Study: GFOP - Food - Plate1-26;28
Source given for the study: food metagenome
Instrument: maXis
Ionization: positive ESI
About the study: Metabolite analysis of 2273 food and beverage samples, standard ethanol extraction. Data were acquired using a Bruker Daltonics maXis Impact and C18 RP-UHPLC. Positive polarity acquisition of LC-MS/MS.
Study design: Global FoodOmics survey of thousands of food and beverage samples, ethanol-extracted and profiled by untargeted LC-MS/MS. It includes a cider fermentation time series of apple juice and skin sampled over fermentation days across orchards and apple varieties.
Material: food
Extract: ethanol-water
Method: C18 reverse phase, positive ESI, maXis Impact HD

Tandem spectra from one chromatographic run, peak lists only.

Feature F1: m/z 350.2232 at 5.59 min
107.088; 326 / 119.086; 226 / 133.101; 226 / 135.116; 226 / 141.127; 999 / 153.129; 280 / 169.124; 320 / 231.094; 336 / 247.089; 253 / 259.205; 271 / 261.102; 266 / 277.216; 704 / 295.227; 786 / 335.220; 846

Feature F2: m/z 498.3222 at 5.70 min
144.081; 302 / 183.035; 40 / 184.072; 100 / 214.160; 999 / 215.162; 159 / 253.170; 55 / 254.175; 50 / 272.165; 410 / 273.173; 62 / 299.177; 407 / 300.179; 91 / 351.186; 49 / 498.324; 42

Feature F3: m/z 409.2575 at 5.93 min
273.099; 37 / 351.190; 43 / 407.240; 36 / 409.256; 999

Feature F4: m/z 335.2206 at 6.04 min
333.204; 245 / 335.221; 999

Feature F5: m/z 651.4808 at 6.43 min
335.220; 175 / 336.223; 51 / 337.236; 999 / 338.239; 190

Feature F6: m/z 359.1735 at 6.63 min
131.002; 319 / 147.032; 184 / 149.014; 499 / 156.037; 999 / 158.996; 212 / 167.024; 233 / 177.005; 150 / 191.025; 204 / 228.060; 270 / 278.146; 248 / 293.057; 278 / 311.066; 279 / 337.209; 255 / 359.174; 158

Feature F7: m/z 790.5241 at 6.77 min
216.064; 57 / 263.237; 42 / 306.281; 78 / 337.275; 999 / 338.278; 234 / 417.242; 42 / 460.284; 171 / 461.287; 48 / 478.294; 794 / 479.297; 194

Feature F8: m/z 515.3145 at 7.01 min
86.097; 40 / 104.108; 353 / 146.982; 148 / 184.075; 51 / 313.275; 206 / 459.250; 999 / 460.253; 154 / 478.332; 85 / 485.778; 41 / 515.315; 51

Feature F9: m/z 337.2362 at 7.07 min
95.087; 54 / 109.101; 83 / 110.974; 56 / 146.997; 44 / 208.069; 46 / 317.180; 178 / 335.191; 999 / 337.239; 179

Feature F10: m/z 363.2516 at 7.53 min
353.203; 59 / 361.240; 79 / 363.253; 999

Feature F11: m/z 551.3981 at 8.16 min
131.002; 104 / 149.013; 171 / 167.022; 109 / 197.121; 265 / 206.126; 277 / 243.145; 131 / 263.236; 93 / 319.196; 76 / 337.207; 599 / 338.208; 103 / 355.217; 83 / 374.260; 999 / 374.763; 423 / 375.262; 101

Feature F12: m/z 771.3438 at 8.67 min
151.002; 500 / 184.074; 999 / 238.180; 385 / 257.029; 245 / 306.279; 410 / 337.276; 236 / 437.295; 398 / 459.276; 477 / 463.305; 695 / 477.284; 416 / 519.295; 365 / 537.306; 370 / 579.315; 517 / 771.345; 880

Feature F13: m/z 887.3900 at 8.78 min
151.001; 148 / 331.066; 720 / 341.309; 65 / 383.320; 55 / 437.293; 207 / 455.335; 338 / 456.343; 101 / 459.271; 113 / 477.280; 89 / 519.296; 63 / 579.318; 171 / 653.352; 754 / 654.354; 248 / 887.389; 999

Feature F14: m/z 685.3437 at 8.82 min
215.017; 49 / 239.238; 53 / 257.027; 47 / 313.278; 82 / 317.214; 48 / 331.065; 790 / 332.066; 118 / 355.284; 381 / 356.286; 64 / 373.073; 129 / 569.300; 173 / 625.320; 89 / 683.456; 66 / 685.341; 999

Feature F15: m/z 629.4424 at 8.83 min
317.207; 67 / 318.210; 32 / 335.220; 52 / 341.314; 57 / 626.418; 29 / 627.423; 302 / 629.440; 999

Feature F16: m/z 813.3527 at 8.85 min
151.000; 583 / 184.074; 316 / 257.028; 245 / 341.306; 124 / 383.317; 141 / 437.291; 312 / 459.273; 538 / 460.276; 160 / 477.283; 481 / 478.288; 134 / 519.295; 396 / 579.316; 906 / 580.319; 300 / 813.353; 999

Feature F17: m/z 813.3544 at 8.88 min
151.001; 711 / 184.075; 435 / 257.028; 299 / 341.306; 185 / 383.317; 140 / 437.292; 305 / 459.274; 654 / 460.276; 177 / 477.284; 546 / 478.288; 158 / 519.295; 381 / 579.317; 909 / 580.319; 287 / 813.355; 999

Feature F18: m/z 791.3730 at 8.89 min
171.028; 71 / 184.074; 999 / 213.040; 107 / 267.014; 99 / 267.269; 139 / 341.306; 313 / 383.318; 167 / 409.298; 70 / 437.292; 474 / 438.294; 116 / 469.321; 80 / 497.311; 95 / 515.323; 186 / 557.333; 245

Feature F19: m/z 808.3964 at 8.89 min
151.000; 408 / 184.073; 999 / 257.028; 181 / 341.305; 297 / 383.318; 239 / 437.291; 587 / 438.297; 137 / 459.279; 306 / 469.317; 113 / 477.285; 306 / 515.328; 203 / 519.293; 312 / 557.335; 332 / 579.315; 543

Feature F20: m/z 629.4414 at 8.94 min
317.209; 43 / 335.215; 39 / 609.413; 71 / 611.432; 38 / 627.422; 242 / 629.441; 999

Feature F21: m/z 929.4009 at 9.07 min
117.054; 139 / 151.002; 114 / 257.028; 109 / 373.076; 918 / 374.081; 141 / 383.318; 92 / 437.292; 145 / 459.274; 103 / 477.286; 124 / 579.318; 160 / 580.326; 71 / 695.364; 754 / 696.369; 298 / 929.402; 999

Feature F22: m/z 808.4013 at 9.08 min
151.001; 678 / 184.075; 885 / 257.029; 388 / 341.307; 748 / 383.319; 425 / 427.304; 333 / 437.293; 999 / 459.274; 660 / 469.317; 387 / 477.285; 688 / 515.325; 714 / 519.295; 396 / 557.333; 487 / 579.314; 839

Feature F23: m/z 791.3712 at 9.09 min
171.032; 72 / 184.074; 999 / 185.078; 95 / 213.040; 79 / 267.015; 55 / 267.270; 50 / 341.306; 119 / 383.317; 63 / 427.306; 95 / 437.294; 200 / 469.317; 99 / 515.323; 108 / 557.335; 65 / 788.619; 51

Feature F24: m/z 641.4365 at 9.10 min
277.227; 38 / 389.254; 67 / 639.466; 41 / 641.438; 999

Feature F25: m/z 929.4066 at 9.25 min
150.998; 121 / 313.055; 40 / 341.304; 56 / 373.073; 379 / 383.319; 63 / 459.275; 49 / 477.285; 53 / 519.299; 39 / 547.088; 46 / 579.310; 74 / 597.329; 119 / 695.365; 140 / 813.365; 42 / 929.401; 999

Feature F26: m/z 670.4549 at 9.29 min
157.121; 26 / 213.037; 42 / 233.176; 33 / 331.185; 30 / 341.307; 136 / 389.253; 29 / 447.295; 49 / 505.335; 51 / 622.030; 85 / 668.455; 41 / 670.458; 999

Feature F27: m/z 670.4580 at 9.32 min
117.056; 51 / 117.092; 42 / 175.135; 26 / 213.040; 36 / 267.270; 21 / 341.306; 234 / 342.312; 33 / 383.320; 67 / 389.253; 36 / 447.298; 46 / 505.339; 27 / 563.387; 25 / 613.365; 22 / 670.456; 999

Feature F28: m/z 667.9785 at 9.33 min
341.303; 177 / 389.252; 398 / 447.300; 341 / 448.297; 173 / 563.385; 184 / 573.490; 170 / 622.029; 999

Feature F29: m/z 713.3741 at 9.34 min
239.238; 46 / 263.237; 46 / 331.064; 129 / 383.316; 42 / 575.506; 999 / 576.508; 326 / 577.513; 40 / 713.374; 110

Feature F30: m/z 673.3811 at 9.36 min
171.029; 66 / 213.040; 71 / 341.307; 60 / 383.315; 326 / 384.323; 73 / 669.943; 55 / 670.457; 999 / 670.957; 785 / 671.462; 432
